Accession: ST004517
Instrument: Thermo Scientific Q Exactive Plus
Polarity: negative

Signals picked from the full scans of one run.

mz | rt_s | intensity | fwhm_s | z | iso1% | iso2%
331.1922 | 766 | 6.0e5 | 4 | 1 | 20 | -
433.2603 | 766 | 3.4e5 | 3 | - | - | -
829.2240 | 766 | 1.7e5 | 4 | 1 | 43 | 16
929.5307 | 766 | 1.7e5 | 3 | 1 | 49 | -
387.2547 | 766 | 1.3e5 | 3 | - | - | -
550.2493 | 766 | 9.9e4 | 4 | - | - | -
447.3122 | 767 | 9.0e5 | 4 | 1 | 32 | -
407.3285 | 767 | 7.3e5 | 3 | 1 | 25 | -
493.3179 | 767 | 4.9e5 | 5 | 1 | 30 | -
449.3282 | 767 | 4.3e5 | 5 | 1 | 32 | -
341.1036 | 767 | 3.2e5 | 3 | - | - | -
393.2502 | 767 | 2.1e5 | 3 | - | - | -
635.1270 | 767 | 1.9e5 | 2 | - | - | -
364.2170 | 767 | 1.6e5 | 3 | 1 | 14 | -
443.0894 | 767 | 9.5e4 | 5 | - | - | -
215.1656 | 768 | 4.4e5 | 3 | - | - | -
398.2553 | 768 | 3.5e5 | 3 | 1 | 23 | -
417.2653 | 768 | 1.9e5 | 3 | - | - | -
155.8745 | 768 | 1.7e5 | 21 | - | - | -
247.1378 | 768 | 1.2e5 | 2 | - | - | -
313.2313 | 768 | 1.2e5 | 7 | - | - | -
376.2346 | 768 | 1.1e5 | 4 | - | - | -
479.2482 | 768 | 9.4e4 | 4 | - | - | -
374.2918 | 769 | 3.2e5 | 3 | 1 | 21 | -
467.3384 | 769 | 3.1e5 | 2 | - | - | -
315.2547 | 770 | 4.0e5 | 4 | - | - | -
525.3264 | 770 | 2.5e5 | 6 | 1 | 33 | -
525.1148 | 770 | 1.0e5 | 6 | - | - | -
490.3546 | 770 | 9.4e4 | 3 | - | - | -
639.4124 | 770 | 1.1e6 | 3 | 1 | 38 | 8
785.1965 | 770 | 9.9e5 | 3 | 1 | 43 | -
345.2112 | 770 | 9.6e5 | 3 | 1 | 17 | -
401.2665 | 770 | 9.5e5 | 3 | 1 | 23 | -
528.1425 | 770 | 6.4e5 | 3 | 1 | 18 | -
571.1146 | 770 | 5.5e5 | 5 | 1 | 20 | -
506.1216 | 770 | 3.5e5 | 3 | - | - | -
433.2967 | 770 | 3.3e5 | 4 | - | - | -
409.3444 | 770 | 3.0e5 | 4 | 1 | 29 | -
401.2914 | 770 | 2.9e5 | 4 | 1 | 21 | -
540.3010 | 770 | 2.7e5 | 4 | 1 | 29 | -
266.1041 | 770 | 1.8e5 | 3 | - | - | -
614.1202 | 770 | 1.2e5 | 5 | - | - | -
486.3453 | 770 | 1.0e5 | 3 | 1 | 30 | -
389.2703 | 771 | 5.6e5 | 3 | 1 | 26 | -
575.1095 | 771 | 2.9e5 | 5 | 1 | 17 | -
457.2582 | 771 | 2.5e5 | 3 | 1 | 28 | -
549.1167 | 771 | 2.2e5 | 2 | - | - | -
419.2812 | 771 | 2.0e5 | 3 | - | - | -
344.2813 | 771 | 2.0e5 | 4 | 1 | 17 | -
239.1659 | 771 | 1.8e5 | 3 | - | - | -
510.3601 | 771 | 1.4e5 | 2 | - | - | -
588.1274 | 771 | 1.3e5 | 2 | - | - | -
482.2529 | 771 | 1.2e5 | 4 | - | - | -
361.2392 | 772 | 3.5e5 | 4 | 1 | 22 | -
442.3182 | 772 | 2.4e5 | 4 | 1 | 27 | -
485.3281 | 772 | 1.2e5 | 3 | - | - | -
300.1248 | 772 | 1.2e5 | 3 | - | - | -
577.3655 | 773 | 6.3e5 | 3 | 1 | 44 | 11
437.3503 | 773 | 3.5e5 | 3 | - | - | -
438.2624 | 773 | 2.7e5 | 4 | 1 | 25 | -
913.5347 | 773 | 1.7e5 | 3 | 1 | 48 | -
875.2559 | 773 | 1.4e5 | 3 | - | - | -
253.2178 | 773 | 9.8e4 | 4 | - | - | -
505.3544 | 774 | 2.2e5 | 4 | 1 | 30 | -
534.3445 | 774 | 2.1e5 | 4 | 1 | 33 | -
463.1123 | 774 | 1.5e5 | 5 | 1 | 20 | -
496.2747 | 775 | 3.4e5 | 4 | 1 | 30 | -
467.3384 | 775 | 2.9e5 | 3 | 1 | 30 | -
517.3157 | 775 | 2.6e5 | 3 | 1 | 30 | -
507.1021 | 775 | 1.4e5 | 7 | - | - | -
243.1970 | 776 | 6.8e5 | 3 | 1 | 13 | -
505.1150 | 776 | 3.2e5 | 2 | - | - | -
539.3414 | 776 | 2.8e5 | 11 | 1 | 35 | -
263.1658 | 776 | 2.4e5 | 3 | 1 | 19 | -
398.2666 | 776 | 2.1e5 | 2 | - | - | -
401.1824 | 776 | 1.4e5 | 2 | - | - | -
516.3341 | 776 | 1.3e5 | 3 | 1 | 26 | -
151.9967 | 776 | 1.1e5 | 18 | - | - | -
563.1202 | 776 | 4.3e5 | 2 | 1 | 33 | -
185.9499 | 776 | 2.2e5 | 18 | - | - | -
325.2026 | 776 | 1.6e5 | 3 | - | - | -
449.2926 | 776 | 1.6e5 | 3 | 1 | 29 | -
495.2972 | 776 | 1.4e5 | 2 | - | - | -
326.9039 | 776 | 1.2e5 | 18 | - | - | -
529.3213 | 776 | 1.0e5 | 5 | 1 | 31 | -
342.2292 | 776 | 1.0e5 | 5 | - | - | -
592.1548 | 776 | 7.1e5 | 3 | 1 | 24 | -
570.1342 | 776 | 3.9e5 | 3 | 1 | 21 | -
635.1269 | 776 | 3.4e5 | 5 | 1 | 25 | -
258.9163 | 776 | 1.6e5 | 18 | - | - | -
345.2112 | 777 | 2.9e5 | 3 | 1 | 19 | -
390.3233 | 777 | 2.3e5 | 2 | - | - | -
621.1312 | 777 | 1.6e5 | 2 | - | - | -
613.1288 | 777 | 1.2e5 | 3 | - | - | -
152.9784 | 777 | 9.5e4 | 12 | - | - | -
309.2078 | 778 | 9.8e5 | 3 | 1 | 18 | -
333.2079 | 778 | 7.8e5 | 2 | - | - | -
400.2703 | 778 | 1.0e5 | 3 | - | - | -
84.0087 | 778 | 8.3e5 | 5 | - | - | -
439.2456 | 778 | 7.5e5 | 2 | - | - | -
